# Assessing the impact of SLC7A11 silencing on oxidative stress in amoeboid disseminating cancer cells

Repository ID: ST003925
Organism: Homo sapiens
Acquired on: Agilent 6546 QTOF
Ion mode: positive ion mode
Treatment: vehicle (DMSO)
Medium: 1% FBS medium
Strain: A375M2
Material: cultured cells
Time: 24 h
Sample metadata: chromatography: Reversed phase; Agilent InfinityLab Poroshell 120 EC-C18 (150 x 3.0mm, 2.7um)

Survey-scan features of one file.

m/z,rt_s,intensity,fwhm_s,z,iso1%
178.974,114,1.2e4,49,-,-
552.871,114,9.1e3,15,-,-
728.819,115,8.1e3,40,-,-
1430.696,115,5.3e3,9,-,-
1292.673,116,2.0e4,52,-,-
552.883,116,5.5e3,46,-,-
1080.722,116,5.4e3,12,-,-
551.882,116,5.1e3,42,-,-
924.782,117,2.1e4,65,-,-
214.926,117,1.3e4,32,-,-
159.963,117,1.3e4,50,-,-
1666.580,118,4.8e3,52,-,-
236.936,120,5.1e3,49,-,-
748.820,122,2.1e4,76,-,-
199.955,122,5.6e3,47,-,-
1154.668,122,5.2e3,7,-,-
1308.641,123,1.0e4,61,1,18
1122.725,123,9.2e3,49,-,-
1298.687,123,8.2e3,66,-,-
375.917,123,5.5e3,53,-,-
1490.616,125,8.5e3,65,-,-
1118.710,127,5.6e3,47,1,46
926.761,127,5.4e3,80,-,-
1452.676,127,5.1e3,15,-,-
1116.710,128,2.4e4,70,-,-
1118.694,128,5.7e3,57,1,41
940.747,129,2.6e4,75,-,-
392.883,130,9.5e3,79,-,-
568.846,130,9.3e3,76,-,-
570.835,131,5.0e3,71,-,-
582.814,132,8.6e3,71,-,-
1314.653,133,1.2e4,54,-,-
1330.627,133,6.4e3,9,-,-
946.764,134,1.1e4,48,1,15
572.858,135,2.7e4,77,-,-
567.846,135,7.7e3,74,-,-
1132.678,137,1.4e4,72,1,20
110.059,137,5.6e3,42,-,-
372.883,137,5.1e3,11,-,-
1506.582,138,5.5e3,59,-,-
